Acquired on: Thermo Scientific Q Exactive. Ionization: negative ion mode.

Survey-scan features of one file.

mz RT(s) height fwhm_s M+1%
103.007 513 1.5e5 1 -
88.997 515 2.2e5 2 -
89.050 515 1.6e5 3 -
124.984 517 5.5e5 14 -
267.095 517 3.4e5 10 10
185.043 517 1.5e5 11 -
201.124 517 1.4e5 9 -
89.050 519 1.4e5 5 -
103.073 519 1.3e5 4 -
151.026 522 6.4e5 9 6
214.021 523 1.3e5 9 -
267.073 524 2.8e5 27 14
144.103 524 2.4e5 21 -
99.009 524 3.7e5 13 -
174.017 524 2.2e5 9 -
191.044 524 1.2e5 9 -
164.003 525 2.8e5 2 -
164.138 526 3.1e5 3 -
119.947 528 5.0e5 50 -
121.944 528 1.9e5 89 -
130.051 530 2.8e5 8 -
201.088 530 1.4e5 7 -
164.137 531 5.2e5 4 -
88.040 531 2.8e5 4 -
164.003 532 6.6e5 3 -
115.040 532 4.5e5 3 -
130.087 532 3.0e5 56 10
242.150 533 1.4e5 7 -
202.992 533 1.3e5 10 -
88.040 533 4.4e5 2 -
101.061 534 4.5e5 2 -
218.004 534 2.3e5 2 -
119.035 534 1.3e5 5 -
115.040 534 4.3e5 3 8
171.139 534 3.3e5 316 -
202.989 534 1.4e5 6 -
72.009 534 1.4e5 5 -
119.947 535 4.2e5 5 -
88.040 535 6.7e5 2 -
101.061 535 4.8e5 2 -
116.050 535 4.5e5 11 -
364.123 535 2.3e5 10 19
130.087 535 3.1e5 3 -
148.048 535 2.9e5 3 -
219.077 535 1.7e5 14 -
334.020 536 1.3e5 9 -
280.951 536 1.1e5 6 -
303.081 536 8.1e5 9 -
444.203 536 1.4e5 6 -
400.054 536 1.2e5 10 -
88.040 537 6.9e5 2 3
303.029 537 2.7e5 11 -
278.059 537 1.8e5 9 -
203.174 537 1.5e5 11 -
322.077 538 6.6e5 12 -
276.061 538 6.4e5 9 -
445.199 538 5.5e5 6 19
257.080 538 2.9e5 9 11
300.106 538 2.4e5 9 13
321.080 538 1.8e5 11 -
239.059 538 1.5e5 24 -
71.013 538 1.4e5 3 -
142.066 538 1.3e5 20 -
346.016 538 1.1e5 10 -
106.041 538 2.1e5 1 -
459.195 538 1.6e5 5 32
88.040 538 7.4e5 3 -
98.024 538 1.6e5 2 -
244.099 538 1.6e5 11 -
115.076 539 4.0e5 4 -
72.009 540 1.3e5 6 -
299.070 540 1.1e5 17 -
217.998 540 6.5e5 3 -
285.085 540 1.9e5 21 -
116.050 541 4.7e5 4 -
164.140 541 8.4e5 2 -
218.208 541 4.6e5 2 10
166.078 541 3.2e5 24 15
329.151 541 1.9e5 20 -
203.177 541 1.2e5 2 -
94.925 542 2.3e5 14 -
261.041 542 1.8e5 23 -
217.998 542 3.5e5 1 -
92.928 542 3.4e5 18 -
83.025 543 4.2e5 10 -
116.050 543 4.2e5 7 -
368.161 543 1.4e5 15 -
146.045 543 1.1e5 7 -
181.073 543 1.4e5 8 -
158.061 543 2.9e5 23 -
218.203 543 1.2e5 3 -
351.132 544 1.8e5 15 24
148.048 544 3.7e5 11 -
194.045 544 2.2e5 9 15
584.204 544 1.3e5 9 -
118.066 544 1.3e5 25 -
200.048 545 2.2e5 21 -
101.061 546 4.0e5 4 -
115.076 546 3.9e5 8 -
165.006 546 1.1e5 18 -
199.037 547 4.1e5 7 -
119.050 547 1.7e5 24 -
119.035 547 7.0e5 34 -
72.009 547 1.2e5 6 -
101.061 547 4.1e5 1 -
148.048 547 3.4e5 6 -
260.059 547 3.3e5 29 -
224.027 547 1.1e5 21 -
306.083 547 1.1e5 21 -
236.004 548 1.1e5 29 -
164.005 548 9.0e5 6 -
222.030 548 3.4e5 27 10
182.929 549 1.1e5 23 -
87.009 549 1.8e5 6 -
130.133 549 6.0e5 5 7
209.949 550 6.0e5 19 -
226.012 550 1.4e5 26 -
101.061 550 4.2e5 6 -
249.049 550 1.2e5 21 -
101.024 551 4.6e5 8 -
119.947 551 4.9e5 3 -
130.039 552 8.0e5 2 9
217.997 552 1.3e5 5 -
72.009 552 1.1e5 3 -
144.045 552 1.6e5 48 -
141.071 552 1.1e5 15 -
164.140 553 6.5e5 3 -
148.048 553 2.3e5 8 -
164.004 554 6.7e5 5 10
218.000 554 1.9e5 4 -
140.963 554 1.1e5 5 -
317.148 554 2.0e5 17 19
101.061 555 4.0e5 2 -
130.137 555 2.1e5 2 -
164.138 555 5.6e5 3 -
138.019 555 4.2e5 85 -
94.925 555 2.6e5 24 -
112.985 555 1.4e5 104 -
74.024 555 1.3e5 4 -
101.061 556 3.9e5 3 -
218.204 556 1.4e5 4 -
225.055 557 1.1e5 7 -
105.989 558 6.3e5 89 -
164.140 558 3.9e5 4 -
134.047 558 5.5e5 4 -
302.106 558 3.2e5 21 -
130.133 558 5.4e5 1 -
164.005 559 4.1e5 6 10
271.047 559 1.1e5 13 -
119.947 559 4.6e5 8 -
101.024 559 4.2e5 14 -
74.024 559 1.9e5 4 -
260.023 559 1.4e5 8 14
92.928 560 2.8e5 3 -
124.984 560 2.9e5 23 -
137.035 560 2.4e5 8 -
93.046 560 1.4e5 7 -
152.996 560 1.3e5 7 -
164.137 562 3.0e5 4 -
151.040 562 1.1e5 155 -
584.204 562 1.9e5 12 -
232.068 562 1.5e5 31 -
196.025 562 1.2e5 25 -
196.994 563 1.9e5 24 -
167.013 563 1.7e5 6 -
203.023 563 3.8e5 30 -
210.931 563 1.8e5 30 -
215.103 563 3.1e5 7 16
122.033 563 2.0e5 98 -
164.006 563 2.0e5 2 -
85.999 563 5.9e5 93 -
83.025 563 4.6e5 11 -
87.009 563 2.3e5 27 -
141.070 563 1.1e5 7 -
100.004 564 1.3e5 103 -
160.842 564 2.9e5 29 -
164.140 565 2.4e5 2 -
131.139 565 1.4e5 2 -
173.009 565 1.4e5 32 -
224.165 566 4.7e5 23 -
74.024 566 3.5e5 10 -
200.023 566 2.8e5 27 -
92.928 566 2.8e5 5 -
191.019 566 2.2e5 27 -
175.001 566 2.0e5 29 -
235.953 566 3.8e5 30 -
217.003 566 3.6e5 31 -
168.066 566 3.0e5 24 -
190.036 566 1.6e5 18 -
130.137 567 3.4e5 2 -
278.000 567 2.9e5 25 -
618.175 567 1.4e5 12 40
221.030 567 1.4e5 18 -
139.984 567 1.1e5 20 -
162.839 567 2.5e5 30 -
250.981 567 2.1e5 18 -
154.947 567 1.7e5 27 -
119.947 568 4.8e5 5 -
164.140 568 1.5e5 9 -
152.035 568 1.1e5 116 -
